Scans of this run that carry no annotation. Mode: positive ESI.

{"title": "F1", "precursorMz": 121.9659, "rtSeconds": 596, "MZ": [95.057,120.081,121.967], "relInt": [100.0,40.5,91.2]}

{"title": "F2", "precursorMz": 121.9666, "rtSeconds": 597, "MZ": [107.061,108.063,121.966], "relInt": [4.8,7.7,100.0]}

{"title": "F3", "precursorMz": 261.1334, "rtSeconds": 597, "MZ": [90.976,122.032,126.025,134.072,144.979,160.078,162.073,175.101,177.121,178.112,188.102,189.089,190.094,219.092,259.093,259.130,261.131], "relInt": [9.8,3.0,3.2,3.8,4.1,4.0,3.8,3.2,5.0,4.0,2.7,2.9,3.2,2.9,3.8,2.6,100.0]}

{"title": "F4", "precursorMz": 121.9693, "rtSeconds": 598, "MZ": [80.939,82.064,121.966], "relInt": [18.0,16.4,100.0]}

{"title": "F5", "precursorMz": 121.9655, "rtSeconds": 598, "MZ": [121.967,122.068,122.094], "relInt": [76.8,22.7,100.0]}

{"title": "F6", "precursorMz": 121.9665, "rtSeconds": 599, "MZ": [80.048,107.064,121.966], "relInt": [14.7,14.7,100.0]}

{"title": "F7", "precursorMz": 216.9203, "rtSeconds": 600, "MZ": [80.934,80.949,82.066,90.979,130.960,133.074,148.015,160.078,160.109,175.107,176.117,180.823,184.108,188.150,190.093,199.226,215.128,216.920], "relInt": [47.1,100.0,34.3,47.1,34.3,32.8,25.7,34.3,35.7,44.3,40.0,40.0,37.1,27.1,40.0,47.1,32.8,38.6]}

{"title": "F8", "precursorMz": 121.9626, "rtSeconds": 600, "MZ": [107.061,121.966], "relInt": [7.6,100.0]}

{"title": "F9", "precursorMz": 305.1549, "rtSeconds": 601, "MZ": [86.066,87.977,91.054,104.006,138.908,168.042,169.045,183.067,190.022,211.234,212.240,213.243,238.039,238.951,244.174,249.127,258.009,303.129], "relInt": [37.5,65.2,100.0,48.2,22.3,39.3,23.2,25.9,86.6,25.0,82.1,56.2,38.4,25.0,24.1,23.2,26.8,48.2]}

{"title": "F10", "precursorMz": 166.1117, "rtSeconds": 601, "MZ": [84.037,85.039,122.083,123.079,124.087,125.071,125.087,126.085,139.096,148.087,149.059,150.073], "relInt": [2.3,2.4,2.4,4.2,100.0,12.1,7.4,3.7,2.6,4.6,3.2,4.2]}

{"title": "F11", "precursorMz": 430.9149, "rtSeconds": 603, "MZ": [90.976,98.957,104.009,158.968,179.082,212.946,216.926,226.951,236.973,238.037,260.931,264.141,317.955,319.299,385.947,428.313,429.285,429.316], "relInt": [35.1,6.8,6.0,19.2,8.8,7.3,5.7,100.0,6.2,7.0,7.0,6.0,5.7,8.1,9.4,13.5,30.6,40.3]}

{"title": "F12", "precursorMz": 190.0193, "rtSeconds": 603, "MZ": [84.045,87.976,104.007,105.002,107.062,125.071,130.026,131.066,147.013,148.003,149.067,149.089,150.109,167.962,173.031,173.106,174.102], "relInt": [4.0,47.7,100.0,5.1,8.6,7.6,8.3,6.6,8.8,6.6,7.3,6.1,6.6,4.0,4.3,4.3,15.4]}

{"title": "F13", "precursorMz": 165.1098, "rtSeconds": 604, "MZ": [83.059,84.044,123.080,124.088,125.075,137.109,147.082,148.085,149.089], "relInt": [11.4,4.7,4.3,100.0,6.7,2.1,2.9,9.9,2.6]}

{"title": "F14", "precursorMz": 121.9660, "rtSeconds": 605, "MZ": [83.061,95.059,120.151,121.966], "relInt": [11.1,10.2,9.2,100.0]}

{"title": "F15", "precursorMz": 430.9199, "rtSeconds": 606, "MZ": [90.980,98.102,123.946,135.062,158.965,178.122,199.009,213.988,226.954,258.009,263.030,264.860,307.188,361.029,394.960,428.294,429.268,429.324], "relInt": [22.2,7.5,11.5,9.1,27.0,8.3,7.2,8.0,100.0,11.2,7.2,9.1,7.5,10.4,7.2,14.4,6.7,16.0]}

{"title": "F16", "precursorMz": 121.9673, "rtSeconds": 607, "MZ": [82.060,121.966], "relInt": [26.4,100.0]}

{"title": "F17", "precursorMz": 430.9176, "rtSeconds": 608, "MZ": [90.976,132.991,135.078,158.964,190.018,192.071,226.952,227.962,258.003,295.094,304.049,329.195,362.932,373.234,428.277,428.306,429.205,429.302], "relInt": [33.6,11.8,6.1,38.0,13.6,7.0,100.0,9.1,6.4,7.0,6.4,8.6,6.6,7.7,7.7,18.9,7.3,24.1]}

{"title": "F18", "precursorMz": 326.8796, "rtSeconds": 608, "MZ": [90.977,91.982,104.008,123.940,132.092,158.962,161.079,191.025,191.915,197.085,218.923,224.081,280.082,284.320,286.170,289.181,307.150,308.257], "relInt": [100.0,7.5,18.6,9.5,7.8,82.7,8.5,12.1,12.7,10.5,9.1,6.2,7.8,6.5,6.2,7.2,10.1,6.9]}

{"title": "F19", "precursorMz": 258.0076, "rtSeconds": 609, "MZ": [90.977,123.095,147.016,147.090,166.855,175.039,177.091,190.019,202.090,203.130,213.004,214.115,217.156,223.053,256.277], "relInt": [100.0,7.6,25.8,7.6,8.5,7.3,7.9,43.7,6.5,6.7,9.1,5.3,7.0,6.5,9.4]}

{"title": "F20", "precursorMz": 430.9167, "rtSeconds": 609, "MZ": [87.968,90.977,143.018,158.963,182.894,226.921,226.950,233.028,258.006,276.937,281.241,362.929,384.056,415.257,428.252,428.310,429.281,429.322], "relInt": [8.2,49.5,11.4,18.3,8.8,8.2,100.0,9.1,7.9,7.9,7.9,7.6,10.1,12.3,8.2,13.9,42.9,24.9]}

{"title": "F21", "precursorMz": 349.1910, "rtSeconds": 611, "MZ": [87.980,136.050,161.018,173.068,176.028,181.948,224.092,227.105,233.076,234.154,247.860,261.139,281.026,291.193,303.031,311.855,331.150,347.167], "relInt": [51.1,69.7,62.8,55.8,46.5,48.8,67.4,69.7,37.2,58.1,65.1,44.2,69.7,48.8,48.8,76.7,41.8,100.0]}

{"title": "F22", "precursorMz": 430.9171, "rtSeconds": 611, "MZ": [90.978,91.040,158.962,162.055,162.997,190.024,211.041,218.915,226.954,252.096,294.939,317.962,373.180,387.131,428.304,428.337,429.211,429.294], "relInt": [26.9,11.2,21.6,21.3,8.1,10.3,12.5,9.7,100.0,12.5,8.8,9.7,9.4,8.8,15.3,9.7,12.8,36.3]}

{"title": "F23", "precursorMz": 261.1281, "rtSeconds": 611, "MZ": [90.979,91.980,115.056,126.027,161.065,178.098,180.110,204.103,220.088,221.177,237.017,243.141,259.118], "relInt": [100.0,22.7,38.6,75.0,31.8,23.9,22.7,29.5,26.1,20.5,22.7,19.3,27.3]}

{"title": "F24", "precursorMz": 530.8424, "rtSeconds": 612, "MZ": [87.977,90.978,104.012,158.962,169.034,188.949,189.009,226.922,226.951,233.027,233.152,235.974,245.108,259.100,268.995,388.071,459.959,529.337], "relInt": [11.1,28.6,12.0,40.9,8.3,8.9,8.9,9.2,100.0,15.1,10.5,12.6,9.8,10.5,8.6,13.5,13.5,16.9]}

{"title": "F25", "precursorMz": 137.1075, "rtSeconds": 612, "MZ": [120.052,137.107], "relInt": [9.3,100.0]}

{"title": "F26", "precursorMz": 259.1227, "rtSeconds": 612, "MZ": [87.976,90.975,120.989,147.012,155.965,164.116,171.994,172.993,177.113,190.018,190.902,216.103,216.124,236.040], "relInt": [8.4,100.0,4.9,5.9,9.7,7.4,5.6,4.9,5.1,31.7,4.3,5.6,5.6,9.5]}

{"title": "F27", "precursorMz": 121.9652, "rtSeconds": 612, "MZ": [94.087,121.966], "relInt": [9.6,100.0]}

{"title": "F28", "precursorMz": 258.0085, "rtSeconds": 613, "MZ": [87.975,90.976,104.001,134.069,147.016,155.056,172.990,175.097,189.052,190.020,190.893,190.917,193.089,193.130,216.008,217.122,239.146,256.307], "relInt": [11.6,100.0,5.3,4.4,16.7,5.5,3.8,5.9,4.2,22.2,4.0,6.3,3.6,4.0,4.0,5.5,5.3,7.8]}

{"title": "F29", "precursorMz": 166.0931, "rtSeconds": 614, "MZ": [83.061,85.037,108.005,108.044,108.084,123.085,124.087,125.071,125.091,139.083,148.087], "relInt": [5.3,2.3,2.4,2.3,3.2,2.5,100.0,7.5,9.6,3.1,5.2]}

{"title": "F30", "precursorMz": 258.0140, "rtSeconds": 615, "MZ": [87.978,90.977,104.009,120.987,136.091,147.015,150.125,176.124,187.053,190.018,190.900,191.024,191.045,196.206,213.133,214.111,240.115,241.105], "relInt": [12.2,100.0,16.8,7.4,5.0,9.7,3.0,4.8,3.7,12.6,3.6,5.0,4.3,3.0,3.7,3.0,3.1,4.1]}

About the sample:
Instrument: maXis
Study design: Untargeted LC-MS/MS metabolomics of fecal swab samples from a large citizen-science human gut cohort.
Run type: blank
Study: AmericanGut3K dataset
Tags: Fecal
